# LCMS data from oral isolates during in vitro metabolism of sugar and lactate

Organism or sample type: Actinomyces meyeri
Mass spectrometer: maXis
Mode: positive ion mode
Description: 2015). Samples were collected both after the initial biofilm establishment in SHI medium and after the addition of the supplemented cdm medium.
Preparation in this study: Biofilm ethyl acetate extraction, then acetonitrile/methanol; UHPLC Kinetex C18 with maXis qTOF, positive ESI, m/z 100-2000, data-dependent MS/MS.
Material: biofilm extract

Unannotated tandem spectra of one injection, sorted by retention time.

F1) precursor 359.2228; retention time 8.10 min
Peak m/z,I
121.103,4.4
123.045,3.7
127.010,3.6
154.941,3.5
156.041,3.8
158.930,3.6
163.072,3.5
174.135,5.2
189.016,3.9
228.064,4.0
247.930,3.6
263.035,4.0
297.029,5.7
298.189,5.0
299.972,5.1
300.000,3.9
302.030,3.9
307.125,3.6
325.115,7.8
351.142,3.6
357.200,11.3
359.221,100.0

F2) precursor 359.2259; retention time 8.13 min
Peak m/z,I
101.953,2.7
130.063,2.8
150.039,2.8
195.133,2.3
207.031,2.8
208.045,2.5
212.054,2.6
223.141,2.6
225.048,2.3
269.873,2.4
271.042,2.3
291.077,3.5
296.045,2.5
308.952,2.8
313.188,2.8
314.945,3.0
319.053,2.5
324.113,2.3
339.101,2.5
340.212,2.5
357.201,10.6
359.221,100.0

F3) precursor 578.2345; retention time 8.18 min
Peak m/z,I
132.081,23.4
156.081,12.7
160.074,29.7
160.921,11.7
202.086,100.0
203.087,33.6
212.205,14.1
228.136,12.1
249.918,13.9
277.031,11.1
285.166,13.3
329.133,24.8
335.166,13.3
369.132,12.9
377.149,12.5
389.151,32.2
413.073,12.9
476.972,12.5
500.487,13.3
556.635,13.7
568.065,11.5
576.339,11.5

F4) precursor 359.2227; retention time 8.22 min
Peak m/z,I
91.056,6.7
95.091,4.3
105.071,6.1
107.086,4.3
121.103,5.5
133.101,6.9
149.132,6.5
161.133,6.7
164.113,4.9
175.156,4.4
187.148,4.6
196.121,4.7
211.145,4.7
229.075,4.6
234.023,4.4
265.014,4.9
275.196,5.0
305.053,4.8
309.992,4.7
357.202,13.8
357.280,24.0
359.218,100.0

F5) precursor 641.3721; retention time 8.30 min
Peak m/z,I
192.957,87.5
280.990,81.2
315.001,92.1
329.198,86.0
348.068,82.8
350.146,100.0
351.041,90.6
357.198,78.1
407.928,86.0
420.876,76.6
447.180,96.9
465.329,93.7
465.455,84.4
539.194,95.3
540.484,95.3
577.189,81.2
580.201,81.2
586.372,90.6
588.905,78.1
614.138,78.1
616.191,89.1
620.958,89.1

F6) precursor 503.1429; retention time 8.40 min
Peak m/z,I
149.060,11.4
150.063,21.0
160.993,14.4
168.086,13.8
179.001,16.6
185.161,17.6
189.020,40.6
207.035,18.7
215.024,11.0
225.039,24.6
249.049,11.8
287.014,10.1
314.193,11.4
334.087,10.9
345.151,17.3
346.659,10.2
372.081,11.5
376.182,10.7
434.073,14.7
462.130,10.2
474.065,10.4
503.136,100.0

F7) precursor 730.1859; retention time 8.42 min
Peak m/z,I
149.057,23.2
184.072,12.4
197.031,13.7
215.012,12.4
238.020,12.9
331.151,18.1
337.105,55.9
359.170,13.1
416.067,100.0
417.058,20.0
417.066,17.1
418.202,17.5
419.241,12.4
419.402,15.4
432.013,14.1
434.077,85.0
435.076,30.2
438.061,16.5
518.259,12.4
589.552,17.3
605.557,12.4
730.191,18.6

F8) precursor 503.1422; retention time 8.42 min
Peak m/z,I
145.040,9.7
149.059,19.5
158.963,11.0
176.999,12.0
177.097,10.7
185.168,10.0
189.020,27.9
207.035,22.3
225.041,15.9
228.031,11.2
267.019,11.0
267.059,11.0
313.249,10.5
330.109,10.0
334.091,10.7
335.088,10.5
337.104,15.6
344.147,11.3
354.191,11.3
382.099,9.7
389.087,9.5
503.137,100.0

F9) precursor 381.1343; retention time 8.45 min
Peak m/z,I
170.057,5.8
173.047,5.4
189.022,7.7
197.011,5.4
203.176,5.0
224.985,7.0
231.867,4.7
241.069,4.9
270.014,4.9
313.210,5.8
322.005,5.4
335.187,5.6
338.104,4.9
341.034,6.5
341.207,13.5
351.021,7.9
351.183,5.1
352.022,5.8
365.324,4.9
379.152,7.0
379.278,5.6
381.131,100.0

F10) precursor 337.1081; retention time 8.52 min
Peak m/z,I
125.104,3.7
144.078,3.7
160.117,4.0
165.021,4.0
173.131,5.9
187.994,3.8
207.034,5.5
207.093,3.9
211.102,5.6
229.113,6.0
240.223,3.7
267.137,4.1
270.993,4.1
271.973,3.5
273.225,4.9
285.230,3.8
286.161,4.1
297.019,3.8
299.177,4.5
319.097,4.4
335.221,7.0
337.104,100.0

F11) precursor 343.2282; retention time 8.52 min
Peak m/z,I
119.084,8.4
167.140,11.2
182.092,12.1
189.023,10.7
194.983,9.2
195.037,24.3
207.038,11.4
216.854,12.4
233.011,8.7
271.130,10.7
282.233,9.9
301.163,10.4
302.128,8.6
303.211,11.7
305.151,11.6
306.007,9.9
319.062,8.6
322.213,10.4
326.183,10.6
341.161,9.2
341.204,23.3
343.224,100.0

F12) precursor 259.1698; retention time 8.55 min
Peak m/z,I
99.977,10.7
104.060,7.3
105.069,17.8
143.067,7.8
154.078,8.2
159.083,12.5
173.152,8.2
176.079,14.5
183.112,9.5
188.092,7.5
189.024,8.8
191.002,7.5
191.057,7.5
205.940,13.6
207.033,10.5
217.056,8.2
219.983,9.6
227.083,11.6
234.986,12.6
238.938,7.8
257.250,8.0
259.167,100.0
